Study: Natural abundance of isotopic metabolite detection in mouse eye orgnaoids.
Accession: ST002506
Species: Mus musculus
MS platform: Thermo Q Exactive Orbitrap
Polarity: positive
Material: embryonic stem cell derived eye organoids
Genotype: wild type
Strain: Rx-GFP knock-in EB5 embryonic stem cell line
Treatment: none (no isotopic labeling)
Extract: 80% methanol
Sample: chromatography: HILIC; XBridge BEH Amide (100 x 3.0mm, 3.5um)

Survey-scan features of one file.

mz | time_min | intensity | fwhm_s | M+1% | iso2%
336.052 | 7.08 | 5.3e5 | 35 | - | -
146.117 | 7.08 | 4.8e5 | 26 | - | -
177.043 | 7.08 | 3.6e5 | 38 | - | -
342.043 | 7.08 | 3.3e5 | 33 | - | -
285.046 | 7.08 | 1.9e5 | 37 | - | -
99.092 | 7.08 | 1.8e5 | 10 | - | -
283.049 | 7.08 | 1.3e5 | 35 | - | -
718.018 | 7.08 | 1.3e5 | 38 | - | -
179.101 | 7.08 | 7.0e4 | 102 | - | -
505.047 | 7.08 | 6.8e4 | 12 | - | -
196.006 | 7.11 | 5.0e5 | 67 | - | -
552.059 | 7.11 | 2.9e5 | 35 | - | -
554.055 | 7.11 | 2.6e5 | 31 | 53 | 39
551.061 | 7.11 | 2.4e5 | 16 | - | -
79.228 | 7.11 | 1.6e5 | 26 | - | -
79.007 | 7.11 | 1.3e5 | 22 | - | -
79.450 | 7.11 | 1.0e5 | 22 | - | -
79.227 | 7.11 | 8.7e4 | 31 | - | -
207.983 | 7.11 | 7.7e4 | 64 | - | -
79.449 | 7.11 | 5.5e4 | 28 | - | -
232.043 | 7.11 | 5.2e4 | 10 | - | -
707.073 | 7.14 | 4.8e5 | 37 | - | -
391.053 | 7.14 | 3.7e5 | 33 | - | -
393.050 | 7.14 | 3.4e5 | 33 | - | -
721.052 | 7.14 | 2.9e5 | 37 | - | -
395.047 | 7.14 | 1.7e5 | 40 | - | -
658.063 | 7.14 | 1.2e5 | 21 | - | -
118.122 | 7.14 | 1.0e5 | 11 | - | -
339.047 | 7.14 | 6.8e4 | 32 | - | -
169.133 | 7.14 | 6.3e4 | 80 | - | -
114.070 | 7.14 | 5.3e4 | 8 | - | -
446.053 | 7.17 | 7.1e5 | 33 | - | -
499.056 | 7.17 | 4.4e5 | 28 | - | -
448.050 | 7.17 | 4.4e5 | 31 | - | -
118.077 | 7.17 | 3.7e5 | 11 | - | -
442.059 | 7.17 | 2.5e5 | 33 | - | -
553.058 | 7.17 | 2.5e5 | 18 | - | -
450.047 | 7.17 | 2.0e5 | 25 | - | -
228.097 | 7.17 | 1.9e5 | 35 | - | -
389.056 | 7.17 | 1.6e5 | 38 | - | -
503.050 | 7.17 | 1.5e5 | 28 | - | -
550.062 | 7.17 | 1.5e5 | 28 | - | -
495.062 | 7.17 | 1.4e5 | 20 | - | -
144.131 | 7.17 | 1.2e5 | 53 | - | -
205.155 | 7.17 | 8.8e4 | 39 | - | -
116.075 | 7.17 | 7.6e4 | 13 | - | -
145.096 | 7.17 | 7.6e4 | 80 | - | -
873.070 | 7.17 | 6.8e4 | 25 | - | -
397.044 | 7.17 | 6.2e4 | 32 | - | -
444.056 | 7.19 | 6.6e5 | 31 | - | -
712.065 | 7.19 | 4.5e5 | 35 | - | -
497.059 | 7.19 | 4.0e5 | 26 | - | -
262.110 | 7.19 | 3.3e5 | 20 | - | -
501.053 | 7.19 | 3.1e5 | 21 | - | -
92.061 | 7.19 | 2.7e5 | 10 | - | -
205.086 | 7.19 | 1.8e5 | 5 | - | -
607.058 | 7.19 | 1.2e5 | 21 | - | -
605.060 | 7.19 | 1.2e5 | 16 | - | -
660.061 | 7.19 | 1.1e5 | 28 | - | -
244.100 | 7.19 | 1.1e5 | 23 | - | -
181.037 | 7.19 | 9.7e4 | 40 | - | -
158.146 | 7.19 | 8.9e4 | 43 | - | -
175.116 | 7.19 | 8.5e4 | 41 | - | -
656.067 | 7.19 | 8.3e4 | 18 | - | -
662.058 | 7.19 | 8.2e4 | 38 | - | -
173.136 | 7.19 | 8.2e4 | 70 | - | -
280.121 | 7.19 | 8.1e4 | 15 | - | -
344.041 | 7.19 | 8.0e4 | 32 | - | -
178.133 | 7.19 | 7.9e4 | 36 | - | -
162.105 | 7.19 | 7.4e4 | 15 | - | -
447.051 | 7.19 | 6.2e4 | 22 | - | -
269.088 | 7.22 | 2.8e5 | 18 | - | -
205.107 | 7.22 | 1.9e5 | 13 | - | -
723.049 | 7.22 | 8.2e4 | 47 | - | -
134.117 | 7.25 | 2.0e5 | 13 | - | -
148.042 | 7.25 | 1.3e5 | 21 | - | -
116.067 | 7.25 | 1.1e5 | 43 | - | -
112.086 | 7.25 | 1.1e5 | 20 | - | -
188.062 | 7.25 | 1.1e5 | 7 | - | -
296.125 | 7.25 | 1.0e5 | 28 | - | -
118.082 | 7.25 | 8.3e4 | 74 | - | -
112.076 | 7.25 | 7.9e4 | 77 | - | -
265.058 | 7.25 | 7.4e4 | 13 | - | -
61.029 | 7.25 | 7.2e4 | 71 | - | -
115.105 | 7.25 | 6.5e4 | 85 | - | -
174.123 | 7.25 | 6.2e4 | 16 | - | -
200.193 | 7.25 | 6.1e4 | 38 | - | -
232.154 | 7.25 | 5.4e4 | 10 | - | -
142.133 | 7.28 | 9.9e4 | 77 | - | -
181.097 | 7.28 | 9.3e4 | 40 | - | -
77.072 | 7.28 | 8.8e4 | 13 | - | -
199.145 | 7.28 | 8.6e4 | 47 | - | -
171.112 | 7.28 | 7.8e4 | 40 | - | -
117.066 | 7.28 | 6.6e4 | 10 | - | -
120.075 | 7.33 | 3.9e5 | 13 | - | -
131.127 | 7.33 | 9.8e4 | 79 | - | -
137.046 | 7.36 | 8.1e5 | 18 | - | -
103.054 | 7.36 | 8.1e5 | 15 | - | -
159.092 | 7.36 | 7.7e5 | 29 | - | -
268.104 | 7.36 | 7.5e5 | 18 | 14 | -
146.060 | 7.36 | 5.1e5 | 26 | - | -
190.089 | 7.36 | 4.8e5 | 26 | - | -
120.085 | 7.36 | 4.7e5 | 21 | - | -
178.089 | 7.36 | 4.1e5 | 16 | - | -
132.081 | 7.36 | 4.1e5 | 18 | - | -
195.112 | 7.36 | 3.3e5 | 44 | - | -
124.039 | 7.36 | 2.6e5 | 36 | - | -
206.094 | 7.36 | 2.2e5 | 20 | - | -
129.102 | 7.36 | 2.1e5 | 110 | - | -
227.079 | 7.36 | 1.8e5 | 21 | - | -
229.164 | 7.36 | 1.7e5 | 29 | - | -
173.101 | 7.36 | 1.6e5 | 26 | - | -
219.124 | 7.36 | 1.6e5 | 28 | - | -
148.075 | 7.36 | 1.4e5 | 21 | - | -
202.136 | 7.36 | 1.3e5 | 31 | - | -
176.092 | 7.36 | 1.3e5 | 24 | - | -
203.130 | 7.36 | 1.3e5 | 58 | - | -
153.054 | 7.36 | 1.1e5 | 15 | - | -
143.072 | 7.36 | 9.5e4 | 15 | - | -
236.112 | 7.36 | 8.7e4 | 11 | - | -
218.149 | 7.36 | 8.7e4 | 33 | - | -
172.076 | 7.36 | 6.6e4 | 10 | - | -
132.075 | 7.38 | 4.8e5 | 100 | - | -
150.085 | 7.38 | 1.6e5 | 55 | - | -
155.081 | 7.38 | 1.1e5 | 26 | - | -
132.091 | 7.41 | 3.4e5 | 8 | - | -
166.072 | 7.41 | 3.0e5 | 18 | - | -
104.100 | 7.41 | 2.4e5 | 15 | - | -
207.162 | 7.41 | 2.0e5 | 21 | - | -
77.038 | 7.41 | 1.4e5 | 18 | - | -
175.099 | 7.41 | 1.2e5 | 11 | - | -
104.114 | 7.41 | 1.2e5 | 8 | - | -
189.132 | 7.41 | 1.2e5 | 53 | - | -
205.146 | 7.41 | 1.2e5 | 51 | - | -
93.070 | 7.41 | 9.7e4 | 19 | - | -
174.038 | 7.41 | 8.0e4 | 13 | - | -
116.089 | 7.41 | 7.9e4 | 91 | - | -
130.077 | 7.41 | 7.7e4 | 18 | - | -
166.076 | 7.44 | 7.6e5 | 23 | - | -
120.084 | 7.44 | 3.0e5 | 19 | - | -
104.113 | 7.44 | 3.0e5 | 8 | - | -
188.138 | 7.44 | 2.1e5 | 32 | - | -
216.152 | 7.44 | 2.0e5 | 33 | - | -
105.092 | 7.44 | 1.8e5 | 29 | - | -
148.080 | 7.44 | 1.5e5 | 18 | - | -
184.107 | 7.44 | 1.4e5 | 15 | - | -
119.068 | 7.44 | 1.3e5 | 19 | - | -
265.034 | 7.44 | 1.2e5 | 23 | - | -
147.094 | 7.44 | 1.1e5 | 34 | - | -
174.141 | 7.44 | 1.1e5 | 36 | - | -
145.105 | 7.44 | 1.1e5 | 33 | - | -
231.180 | 7.44 | 8.0e4 | 34 | - | -
173.092 | 7.46 | 7.4e5 | 18 | - | -
155.072 | 7.46 | 7.4e5 | 18 | - | -
130.065 | 7.46 | 6.7e5 | 13 | - | -
243.053 | 7.46 | 5.9e5 | 16 | - | -
174.112 | 7.46 | 4.5e5 | 37 | - | -
166.062 | 7.46 | 3.6e5 | 15 | - | -
175.106 | 7.46 | 3.3e5 | 29 | - | -
121.078 | 7.46 | 2.6e5 | 21 | - | -
148.060 | 7.46 | 2.3e5 | 11 | - | -
213.133 | 7.46 | 1.8e5 | 16 | - | -
209.128 | 7.46 | 1.7e5 | 18 | - | -
456.124 | 7.46 | 1.7e5 | 8 | - | -
214.145 | 7.46 | 1.4e5 | 28 | - | -
178.108 | 7.46 | 1.1e5 | 29 | - | -
174.076 | 7.46 | 9.8e4 | 13 | - | -
98.060 | 7.46 | 9.7e4 | 19 | - | -
120.090 | 7.46 | 7.7e4 | 24 | - | -
188.128 | 7.49 | 7.7e5 | 33 | - | -
159.076 | 7.49 | 6.2e5 | 16 | - | -
144.065 | 7.49 | 6.0e5 | 29 | - | -
176.074 | 7.49 | 5.0e5 | 21 | - | -
146.072 | 7.49 | 4.7e5 | 32 | - | -
107.049 | 7.49 | 4.0e5 | 23 | - | -
161.127 | 7.49 | 3.9e5 | 44 | - | -
158.081 | 7.49 | 3.6e5 | 28 | - | -
86.093 | 7.49 | 3.0e5 | 11 | - | -
153.066 | 7.49 | 2.9e5 | 19 | - | -
215.148 | 7.49 | 2.8e5 | 29 | - | -
171.076 | 7.49 | 2.7e5 | 24 | - | -
166.028 | 7.49 | 2.6e5 | 10 | - | -
166.111 | 7.49 | 2.3e5 | 23 | - | -
166.067 | 7.49 | 2.0e5 | 16 | - | -
249.061 | 7.49 | 2.0e5 | 19 | - | -
104.096 | 7.49 | 2.0e5 | 6 | - | -
181.098 | 7.49 | 1.9e5 | 21 | - | -
104.078 | 7.49 | 1.9e5 | 6 | - | -
216.123 | 7.49 | 1.9e5 | 13 | - | -
226.024 | 7.49 | 1.8e5 | 18 | - | -
112.896 | 7.49 | 1.7e5 | 32 | - | -
104.120 | 7.49 | 1.6e5 | 8 | - | -
212.138 | 7.49 | 1.5e5 | 23 | - | -
187.126 | 7.49 | 1.4e5 | 87 | - | -
187.117 | 7.49 | 1.3e5 | 29 | - | -
166.116 | 7.49 | 1.2e5 | 10 | - | -
104.098 | 7.49 | 1.1e5 | 11 | - | -
189.123 | 7.49 | 1.1e5 | 16 | - | -
134.026 | 7.52 | 5.3e5 | 6 | - | -
132.066 | 7.52 | 4.4e5 | 11 | - | -
60.081 | 7.52 | 4.2e5 | 16 | - | -
192.101 | 7.52 | 4.0e5 | 21 | - | -
120.077 | 7.52 | 3.9e5 | 11 | - | -
132.088 | 7.52 | 2.8e5 | 13 | - | -
170.091 | 7.52 | 2.4e5 | 19 | - | -
200.129 | 7.52 | 2.3e5 | 29 | - | -
131.089 | 7.52 | 2.2e5 | 82 | - | -
120.086 | 7.52 | 2.1e5 | 8 | - | -
173.110 | 7.52 | 1.9e5 | 26 | - | -
121.064 | 7.52 | 1.8e5 | 31 | - | -
198.122 | 7.52 | 1.8e5 | 34 | - | -
199.107 | 7.52 | 1.8e5 | 58 | - | -
289.102 | 7.52 | 1.7e5 | 36 | - | -
271.074 | 7.52 | 1.7e5 | 6 | - | -
120.074 | 7.52 | 1.5e5 | 26 | - | -
140.143 | 7.52 | 1.4e5 | 37 | - | -
302.196 | 7.52 | 1.3e5 | 34 | - | -
158.099 | 7.52 | 1.3e5 | 36 | - | -
120.076 | 7.55 | 5.7e5 | 27 | - | -
92.061 | 7.55 | 5.2e5 | 13 | - | -
210.050 | 7.55 | 3.3e5 | 23 | - | -
166.108 | 7.55 | 3.1e5 | 18 | - | -
106.050 | 7.55 | 2.4e5 | 26 | - | -
154.086 | 7.55 | 2.2e5 | 85 | - | -
203.139 | 7.55 | 2.0e5 | 37 | - | -
204.042 | 7.55 | 1.8e5 | 19 | - | -
172.097 | 7.55 | 1.7e5 | 29 | - | -
185.129 | 7.55 | 1.4e5 | 34 | - | -
132.076 | 7.57 | 6.0e5 | 14 | - | -
202.107 | 7.57 | 5.8e5 | 10 | - | -
163.053 | 7.57 | 3.1e5 | 26 | - | -
298.096 | 7.57 | 2.3e5 | 32 | - | -
186.113 | 7.57 | 2.1e5 | 34 | - | -
385.196 | 7.57 | 2.1e5 | 6 | - | -
166.100 | 7.57 | 2.0e5 | 21 | - | -
248.076 | 7.57 | 1.5e5 | 36 | - | -
78.046 | 7.57 | 1.5e5 | 40 | - | -
138.054 | 7.57 | 1.3e5 | 24 | - | -
105.070 | 7.57 | 1.2e5 | 102 | - | -
241.154 | 7.57 | 1.1e5 | 14 | - | -
215.167 | 7.57 | 1.1e5 | 21 | - | -
132.114 | 7.60 | 8.0e5 | 19 | - | -
166.095 | 7.60 | 7.6e5 | 26 | - | -
118.077 | 7.60 | 7.1e5 | 55 | - | -
132.090 | 7.60 | 7.0e5 | 32 | - | -
484.227 | 7.60 | 2.9e5 | 11 | 35 | -
143.081 | 7.60 | 2.7e5 | 69 | - | -
136.076 | 7.60 | 2.4e5 | 24 | - | -
351.211 | 7.60 | 2.3e5 | 11 | - | -
407.165 | 7.60 | 2.1e5 | 6 | - | -
379.170 | 7.60 | 2.1e5 | 21 | - | -
148.097 | 7.60 | 1.9e5 | 14 | - | -
213.123 | 7.60 | 1.9e5 | 222 | - | -
190.012 | 7.60 | 1.9e5 | 24 | - | -
192.065 | 7.60 | 1.8e5 | 19 | - | -
147.084 | 7.60 | 1.7e5 | 29 | - | -
119.080 | 7.60 | 1.6e5 | 76 | - | -
134.102 | 7.60 | 1.5e5 | 37 | - | -
88.103 | 7.60 | 1.5e5 | 32 | - | -
182.092 | 7.60 | 1.1e5 | 27 | - | -
229.154 | 7.63 | 4.5e5 | 23 | - | -
450.243 | 7.63 | 4.5e5 | 14 | - | -
373.181 | 7.63 | 3.1e5 | 13 | - | -
264.081 | 7.63 | 2.3e5 | 10 | - | -
151.096 | 7.63 | 2.0e5 | 48 | - | -
227.138 | 7.63 | 1.3e5 | 21 | - | -
121.096 | 7.63 | 9.4e4 | 13 | - | -
94.065 | 7.63 | 9.2e4 | 11 | - | -
132.116 | 7.65 | 5.9e5 | 11 | - | -
132.060 | 7.65 | 5.5e5 | 27 | - | -
279.093 | 7.65 | 1.9e5 | 66 | - | -
143.118 | 7.65 | 1.7e5 | 16 | - | -
160.107 | 7.65 | 1.6e5 | 86 | - | -
182.084 | 7.68 | 6.4e5 | 13 | - | -
146.096 | 7.68 | 6.3e5 | 19 | - | -
79.029 | 7.68 | 1.0e5 | 16 | - | -
266.074 | 7.71 | 5.9e5 | 14 | - | -
92.061 | 7.71 | 5.0e5 | 27 | - | -
131.082 | 7.71 | 4.3e5 | 14 | - | -
237.086 | 7.71 | 3.7e5 | 40 | - | -
188.143 | 7.71 | 3.4e5 | 23 | - | -
126.102 | 7.71 | 2.1e5 | 55 | - | -
116.066 | 7.71 | 2.0e5 | 14 | - | -
263.197 | 7.71 | 1.7e5 | 24 | - | -
180.102 | 7.71 | 1.7e5 | 47 | - | -
75.031 | 7.71 | 1.7e5 | 32 | - | -
101.071 | 7.71 | 1.6e5 | 24 | - | -
137.107 | 7.71 | 1.6e5 | 150 | - | -
451.246 | 7.71 | 1.6e5 | 19 | - | -
234.143 | 7.71 | 1.4e5 | 52 | - | -
121.087 | 7.71 | 1.2e5 | 82 | - | -
77.072 | 7.71 | 1.1e5 | 19 | - | -
115.105 | 7.71 | 1.1e5 | 18 | - | -
85.076 | 7.71 | 1.0e5 | 10 | - | -
252.153 | 7.71 | 7.2e4 | 14 | - | -
122.096 | 7.73 | 3.9e5 | 132 | - | -
137.065 | 7.73 | 3.7e5 | 116 | - | -
346.188 | 7.73 | 2.9e5 | 23 | - | -
160.097 | 7.73 | 2.3e5 | 69 | - | -
342.169 | 7.73 | 2.0e5 | 19 | - | -
156.122 | 7.73 | 2.0e5 | 34 | - | -
472.226 | 7.73 | 1.9e5 | 11 | - | -
175.143 | 7.73 | 1.5e5 | 52 | - | -
432.236 | 7.73 | 1.5e5 | 23 | - | -
86.075 | 7.73 | 1.4e5 | 24 | - | -
86.118 | 7.73 | 1.3e5 | 23 | - | -
132.117 | 7.76 | 7.7e5 | 19 | - | -
152.057 | 7.76 | 5.4e5 | 10 | - | -
100.112 | 7.76 | 5.1e5 | 42 | - | -
257.116 | 7.76 | 3.3e5 | 23 | - | -
170.057 | 7.76 | 1.7e5 | 13 | - | -
460.223 | 7.76 | 1.6e5 | 19 | - | -
86.087 | 7.76 | 1.5e5 | 31 | - | -
127.123 | 7.76 | 1.3e5 | 19 | - | -
86.103 | 7.76 | 1.2e5 | 13 | - | -
439.243 | 7.76 | 1.2e5 | 19 | - | -
86.099 | 7.79 | 6.5e5 | 21 | - | -
156.174 | 7.79 | 2.3e5 | 43 | - | -
126.091 | 7.79 | 1.9e5 | 47 | - | -
204.168 | 7.79 | 1.1e5 | 23 | - | -
104.095 | 7.79 | 1.0e5 | 19 | - | -
118.060 | 7.79 | 9.9e4 | 55 | - | -
132.113 | 7.81 | 7.5e5 | 19 | - | -
87.093 | 7.81 | 3.3e5 | 32 | - | -
116.108 | 7.81 | 3.2e5 | 68 | - | -
80.948 | 7.81 | 3.1e5 | 35 | - | -
129.074 | 7.81 | 2.1e5 | 56 | - | -
135.103 | 7.81 | 1.6e5 | 98 | - | -
105.074 | 7.81 | 1.6e5 | 53 | - | -
98.096 | 7.81 | 1.2e5 | 21 | - | -
107.081 | 7.81 | 1.1e5 | 39 | - | -
157.116 | 7.81 | 1.1e5 | 21 | - | -
84.057 | 7.81 | 8.9e4 | 13 | - | -
132.130 | 7.84 | 3.4e5 | 126 | - | -
86.100 | 7.84 | 2.0e5 | 34 | - | -
127.086 | 7.84 | 1.9e5 | 149 | - | -
130.122 | 7.84 | 1.5e5 | 31 | - | -
291.640 | 7.84 | 1.1e5 | 24 | - | -
284.098 | 7.87 | 6.0e5 | 26 | - | -
306.080 | 7.87 | 5.1e5 | 24 | - | -
154.159 | 7.87 | 4.8e5 | 40 | - | -
438.241 | 7.87 | 3.1e5 | 21 | - | -
361.163 | 7.87 | 2.4e5 | 18 | - | -
271.096 | 7.87 | 1.9e5 | 29 | - | -
115.075 | 7.87 | 1.9e5 | 23 | - | -
131.099 | 7.87 | 1.6e5 | 139 | - | -
171.112 | 7.87 | 1.5e5 | 19 | - | -
113.115 | 7.87 | 1.4e5 | 19 | - | -
67.042 | 7.87 | 1.2e5 | 58 | - | -
104.118 | 7.87 | 9.1e4 | 19 | - | -
132.143 | 7.89 | 6.7e5 | 11 | - | -
214.092 | 7.89 | 6.6e5 | 27 | - | -
326.192 | 7.89 | 3.3e5 | 23 | - | -
82.065 | 7.89 | 3.3e5 | 27 | - | -
367.168 | 7.89 | 2.4e5 | 11 | - | -
141.102 | 7.89 | 2.1e5 | 53 | - | -
132.072 | 7.89 | 1.9e5 | 31 | - | -
116.066 | 7.89 | 1.7e5 | 16 | - | -
61.029 | 7.89 | 1.6e5 | 85 | - | -
89.071 | 7.89 | 1.4e5 | 158 | - | -
192.069 | 7.89 | 1.3e5 | 19 | - | -
244.079 | 7.89 | 1.3e5 | 18 | - | -
273.129 | 7.89 | 8.0e4 | 13 | - | -
277.100 | 7.92 | 4.6e5 | 16 | - | -
222.055 | 7.92 | 2.7e5 | 27 | - | -
126.055 | 7.92 | 2.2e5 | 171 | - | -
132.183 | 7.92 | 1.9e5 | 13 | - | -
456.198 | 7.92 | 1.9e5 | 10 | - | -
184.056 | 7.92 | 1.5e5 | 64 | - | -
207.078 | 7.92 | 1.3e5 | 19 | - | -
129.120 | 7.92 | 1.2e5 | 13 | - | -
183.061 | 7.95 | 5.7e5 | 69 | - | -
274.113 | 7.95 | 3.5e5 | 27 | - | -
452.172 | 7.95 | 2.9e5 | 18 | - | -
252.048 | 7.95 | 2.8e5 | 14 | - | -
208.075 | 7.95 | 1.9e5 | 40 | - | -
347.183 | 7.95 | 1.4e5 | 24 | - | -
325.103 | 7.95 | 1.4e5 | 11 | - | -
110.096 | 7.95 | 1.4e5 | 37 | - | -
237.172 | 7.95 | 1.3e5 | 173 | - | -
177.069 | 7.95 | 1.3e5 | 10 | - | -
478.179 | 7.95 | 1.2e5 | 8 | - | -
85.084 | 7.95 | 1.1e5 | 31 | - | -
184.045 | 7.97 | 7.0e5 | 32 | - | -
236.074 | 7.97 | 3.4e5 | 14 | - | -
303.121 | 7.97 | 2.2e5 | 13 | - | -
139.050 | 7.97 | 1.9e5 | 11 | - | -
137.059 | 7.97 | 1.6e5 | 42 | - | -
204.220 | 7.97 | 1.5e5 | 34 | - | -
86.101 | 7.97 | 1.5e5 | 19 | - | -
82.945 | 7.97 | 1.3e5 | 32 | - | -
146.072 | 7.97 | 1.1e5 | 27 | - | -
220.132 | 7.97 | 7.9e4 | 8 | - | -
166.051 | 8.00 | 7.7e5 | 105 | 14 | -
192.039 | 8.00 | 7.0e5 | 21 | - | -
160.124 | 8.00 | 3.8e5 | 39 | - | -
189.123 | 8.00 | 2.5e5 | 27 | - | -
254.030 | 8.00 | 1.8e5 | 21 | - | -
241.049 | 8.00 | 1.7e5 | 56 | - | -
200.023 | 8.00 | 1.6e5 | 47 | - | -
